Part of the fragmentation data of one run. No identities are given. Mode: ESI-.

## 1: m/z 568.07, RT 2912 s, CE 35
strong (>30%): 206.98 347.84
medium (5-30%): 304.15 348.68 407.14 467.13 500.77 510.80 525.06

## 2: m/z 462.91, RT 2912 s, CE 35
strong (>30%): 404.77
medium (5-30%): 218.98 404.15 405.78

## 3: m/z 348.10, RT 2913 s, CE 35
strong (>30%): 207.03 304.01
medium (5-30%): 208.05 290.86 305.00

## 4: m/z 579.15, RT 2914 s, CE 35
strong (>30%): 271.01 307.11
medium (5-30%): 272.03 308.09
weak (<5%): 532.18

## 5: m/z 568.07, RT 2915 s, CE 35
strong (>30%): 347.81 525.13
medium (5-30%): 206.87 304.03 407.20 425.26 467.17 500.48 521.95
weak (<5%): 348.82

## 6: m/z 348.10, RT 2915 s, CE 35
strong (>30%): 206.97 304.00
medium (5-30%): 208.01 290.87 305.01
weak (<5%): 292.83

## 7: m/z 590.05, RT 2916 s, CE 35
strong (>30%): 206.99 304.03 448.93 522.79 531.91
medium (5-30%): 208.12 305.16 347.83 449.94 462.83 487.06 533.05 543.09 547.15

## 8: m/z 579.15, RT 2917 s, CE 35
strong (>30%): 271.01 307.00
medium (5-30%): 272.05 307.94

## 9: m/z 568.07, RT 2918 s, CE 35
strong (>30%): 347.82
medium (5-30%): 207.10 304.03 407.23 425.17 467.17 520.63 521.70 525.19

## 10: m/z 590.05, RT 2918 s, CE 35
strong (>30%): 207.01 304.04 448.89 522.79 531.91
medium (5-30%): 208.08 305.00 449.91 452.83 462.75 496.86 532.87 545.80 546.82

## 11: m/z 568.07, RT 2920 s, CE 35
strong (>30%): 347.90
medium (5-30%): 206.98 304.10 425.24 467.11 522.15 525.08
weak (<5%): 498.83 545.08

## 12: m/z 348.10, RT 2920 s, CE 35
strong (>30%): 207.04 303.98
medium (5-30%): 208.10 290.87 292.92 305.02

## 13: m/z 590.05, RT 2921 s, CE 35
strong (>30%): 207.03 304.11 448.92 522.86 531.76
medium (5-30%): 305.12 449.87 463.02 496.80 522.10 532.97 542.75 544.91 546.03

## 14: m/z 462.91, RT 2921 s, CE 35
strong (>30%): 404.76
medium (5-30%): 218.84 395.00 403.71 405.79
weak (<5%): 220.89

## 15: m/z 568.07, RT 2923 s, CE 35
strong (>30%): 347.84
medium (5-30%): 207.02 304.09 467.07 508.96 520.88 521.76
weak (<5%): 500.02 525.14

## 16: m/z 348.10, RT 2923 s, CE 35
strong (>30%): 206.97 304.04
medium (5-30%): 208.10 290.89 304.98
weak (<5%): 293.04

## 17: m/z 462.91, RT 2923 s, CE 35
strong (>30%): 404.92
medium (5-30%): 218.92 220.90 404.02 405.89
weak (<5%): 394.89 415.83

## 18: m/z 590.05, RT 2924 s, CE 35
strong (>30%): 207.07 304.07 448.97 522.88 532.07
medium (5-30%): 305.16 448.37 449.93 452.67 520.79 522.07 532.96 543.98 544.82

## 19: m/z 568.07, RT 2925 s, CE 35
strong (>30%): 347.82
medium (5-30%): 206.98 304.11 467.14
weak (<5%): 218.76 521.91

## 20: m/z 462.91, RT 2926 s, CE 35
strong (>30%): 404.78
medium (5-30%): 218.96 394.95 403.77 405.80

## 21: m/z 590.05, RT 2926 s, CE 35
strong (>30%): 206.92 303.98 448.88 522.19 522.84 531.82 532.93
medium (5-30%): 426.17 449.91 452.98 462.90 520.72 543.83 544.76

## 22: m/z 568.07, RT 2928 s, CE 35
strong (>30%): 347.83
medium (5-30%): 206.95 304.06 521.08 521.86 523.40
weak (<5%): 508.84 544.94

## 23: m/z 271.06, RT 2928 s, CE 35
strong (>30%): 150.89
medium (5-30%): 151.94 176.93

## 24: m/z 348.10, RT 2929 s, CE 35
strong (>30%): 207.00 304.06
medium (5-30%): 208.10 290.82 305.05

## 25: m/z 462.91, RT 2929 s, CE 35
strong (>30%): 404.91
medium (5-30%): 218.86 220.89 394.76 404.04 405.84
weak (<5%): 415.93

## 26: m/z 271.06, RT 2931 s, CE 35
strong (>30%): 150.94
medium (5-30%): 152.01 176.95

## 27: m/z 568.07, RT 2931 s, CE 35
strong (>30%): 347.90
medium (5-30%): 207.01 218.91 304.03 500.30 520.82 521.82

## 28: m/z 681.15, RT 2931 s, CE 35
strong (>30%): 636.97
medium (5-30%): 637.98

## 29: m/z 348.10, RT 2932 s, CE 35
strong (>30%): 206.95 304.03
medium (5-30%): 208.06 290.85 305.00

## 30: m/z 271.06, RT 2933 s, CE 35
strong (>30%): 150.88
medium (5-30%): 151.92 176.94

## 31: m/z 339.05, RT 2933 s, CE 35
strong (>30%): 270.98
medium (5-30%): 272.02

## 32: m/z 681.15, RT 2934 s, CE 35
strong (>30%): 637.04
medium (5-30%): 635.11 638.11

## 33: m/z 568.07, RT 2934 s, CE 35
strong (>30%): 347.79
medium (5-30%): 207.01 304.18 348.91 498.02 508.51
weak (<5%): 500.75 520.81 521.65

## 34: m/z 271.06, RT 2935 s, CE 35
strong (>30%): 150.86
medium (5-30%): 151.91 176.97
weak (<5%): 164.93

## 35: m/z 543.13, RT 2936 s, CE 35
strong (>30%): 270.97

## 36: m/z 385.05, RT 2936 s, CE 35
strong (>30%): 270.97 338.82

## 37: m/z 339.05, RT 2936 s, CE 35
strong (>30%): 271.00
medium (5-30%): 272.00

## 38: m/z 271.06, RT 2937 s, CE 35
strong (>30%): 150.97
medium (5-30%): 151.98 176.99

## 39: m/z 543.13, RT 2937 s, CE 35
strong (>30%): 271.00

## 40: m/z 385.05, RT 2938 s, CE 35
strong (>30%): 271.00 338.81

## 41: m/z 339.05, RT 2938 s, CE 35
strong (>30%): 271.02
medium (5-30%): 272.01

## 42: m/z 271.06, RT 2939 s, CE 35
strong (>30%): 150.95
medium (5-30%): 152.03 176.92
weak (<5%): 165.05

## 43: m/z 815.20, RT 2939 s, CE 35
strong (>30%): 492.59 543.14 544.03 594.78 677.69 692.84 750.96 767.87 777.21
medium (5-30%): 279.12 440.99 736.23 753.83 770.79

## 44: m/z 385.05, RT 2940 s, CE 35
strong (>30%): 271.01 338.92

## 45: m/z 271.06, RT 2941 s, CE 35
strong (>30%): 150.93
medium (5-30%): 151.98 176.94
weak (<5%): 164.98

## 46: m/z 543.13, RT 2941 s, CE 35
strong (>30%): 270.99

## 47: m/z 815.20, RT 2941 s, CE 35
strong (>30%): 544.12 633.53
medium (5-30%): 519.72 595.30 596.27 626.09 684.66 723.94 736.16 753.24 756.87 795.10 796.00 796.74

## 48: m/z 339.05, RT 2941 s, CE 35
strong (>30%): 271.03
medium (5-30%): 271.97

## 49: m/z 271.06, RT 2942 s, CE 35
strong (>30%): 150.93
medium (5-30%): 151.94 177.01
weak (<5%): 164.95

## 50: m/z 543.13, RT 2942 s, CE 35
strong (>30%): 271.01

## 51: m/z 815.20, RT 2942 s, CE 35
strong (>30%): 543.85 596.07 610.19 771.32
medium (5-30%): 271.08 592.27 593.55 595.06 651.23 670.03 753.48 754.48 769.81 793.77

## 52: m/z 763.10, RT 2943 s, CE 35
strong (>30%): 489.55 490.34 599.54 655.94 717.16 718.18 745.01
medium (5-30%): 272.38 315.97 539.31 622.80 626.47 702.18 715.28

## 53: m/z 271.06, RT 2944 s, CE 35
strong (>30%): 150.87
medium (5-30%): 151.96 176.92

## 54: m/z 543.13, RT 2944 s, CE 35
strong (>30%): 271.05

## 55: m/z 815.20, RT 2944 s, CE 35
strong (>30%): 536.19 543.84 591.93 596.31 750.19 781.08
medium (5-30%): 511.47 537.55 595.04 792.16

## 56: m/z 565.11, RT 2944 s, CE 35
strong (>30%): 270.98
medium (5-30%): 272.03 293.00

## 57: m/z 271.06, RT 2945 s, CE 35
strong (>30%): 150.91
medium (5-30%): 151.90 176.94
weak (<5%): 165.05

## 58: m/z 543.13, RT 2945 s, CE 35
strong (>30%): 270.93

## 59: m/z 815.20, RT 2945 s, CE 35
strong (>30%): 292.93 693.36 779.06 794.55 798.72

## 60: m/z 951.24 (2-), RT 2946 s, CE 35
strong (>30%): 403.19 678.66 679.81 771.04 800.24 814.58 909.08 934.16
medium (5-30%): 379.00 641.42 727.23 741.46 803.13 933.09

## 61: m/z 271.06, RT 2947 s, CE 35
strong (>30%): 150.86
medium (5-30%): 151.99 176.85

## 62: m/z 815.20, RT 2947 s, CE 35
strong (>30%): 325.29 375.01 503.94 538.35 595.94 670.43 696.80 772.36 774.76

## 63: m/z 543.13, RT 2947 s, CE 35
strong (>30%): 271.02

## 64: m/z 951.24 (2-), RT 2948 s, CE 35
strong (>30%): 547.96 658.17 678.32 679.33 800.33 918.44 932.29 934.25
medium (5-30%): 406.14 740.40 789.51 876.10 920.29 1789.93

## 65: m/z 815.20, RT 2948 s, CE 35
strong (>30%): 528.91 543.96 782.59
medium (5-30%): 417.00 434.22 592.07 812.88

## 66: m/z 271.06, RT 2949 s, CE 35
strong (>30%): 150.92
medium (5-30%): 151.98 176.97

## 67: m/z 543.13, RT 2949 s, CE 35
strong (>30%): 270.99

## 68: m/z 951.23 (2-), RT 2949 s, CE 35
strong (>30%): 403.93 740.35 741.29 829.46 832.48 907.28 932.01 934.17
medium (5-30%): 354.30 634.88 677.83 678.72 788.36 800.22

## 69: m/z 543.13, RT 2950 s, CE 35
strong (>30%): 271.04

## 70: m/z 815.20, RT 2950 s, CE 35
strong (>30%): 502.18 543.25 735.26 795.04

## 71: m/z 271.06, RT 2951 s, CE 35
strong (>30%): 150.87
medium (5-30%): 151.89 176.90
weak (<5%): 107.03

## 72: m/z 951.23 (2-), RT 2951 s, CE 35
strong (>30%): 341.13 407.01 623.35 677.16 681.04 814.78 850.23 905.79 907.67 917.49 932.18 934.48 935.31
medium (5-30%): 473.50

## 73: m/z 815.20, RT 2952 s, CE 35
strong (>30%): 270.82 735.72 796.24

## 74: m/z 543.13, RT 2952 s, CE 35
strong (>30%): 271.00

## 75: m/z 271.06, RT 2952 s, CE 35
strong (>30%): 150.95
medium (5-30%): 152.00 176.96

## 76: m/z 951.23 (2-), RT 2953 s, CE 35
strong (>30%): 486.44 534.22 917.00
medium (5-30%): 677.16 677.91 793.16 838.89

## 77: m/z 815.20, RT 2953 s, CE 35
strong (>30%): 271.09 541.95 595.08

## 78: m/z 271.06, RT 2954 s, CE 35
strong (>30%): 150.91
medium (5-30%): 151.96 176.97

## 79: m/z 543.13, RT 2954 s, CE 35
strong (>30%): 271.00

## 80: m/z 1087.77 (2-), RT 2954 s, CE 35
strong (>30%): 631.25 1010.21 1025.09
medium (5-30%): 813.82 1042.46

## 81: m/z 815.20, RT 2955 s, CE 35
strong (>30%): 540.94 594.03 607.08 772.31

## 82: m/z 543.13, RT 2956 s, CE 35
strong (>30%): 270.96

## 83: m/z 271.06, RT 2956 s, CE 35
strong (>30%): 150.96
medium (5-30%): 151.90 176.99

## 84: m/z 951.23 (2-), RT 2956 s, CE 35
strong (>30%): 679.18 740.13 810.39 933.27 934.25

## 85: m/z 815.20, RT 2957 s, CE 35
strong (>30%): 415.14 542.24 665.03 686.02 686.77

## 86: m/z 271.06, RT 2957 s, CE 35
strong (>30%): 150.87
medium (5-30%): 152.00 176.85

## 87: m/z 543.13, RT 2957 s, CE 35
strong (>30%): 271.00

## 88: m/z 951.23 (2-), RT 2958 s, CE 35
strong (>30%): 677.13 678.13 678.89 679.85 851.33 931.77
medium (5-30%): 741.11

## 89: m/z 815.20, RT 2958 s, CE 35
strong (>30%): 540.78 542.76 751.00
medium (5-30%): 537.30 595.98

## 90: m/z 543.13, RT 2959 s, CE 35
strong (>30%): 271.00

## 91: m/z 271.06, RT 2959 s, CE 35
strong (>30%): 150.84
medium (5-30%): 151.94 164.96 176.94

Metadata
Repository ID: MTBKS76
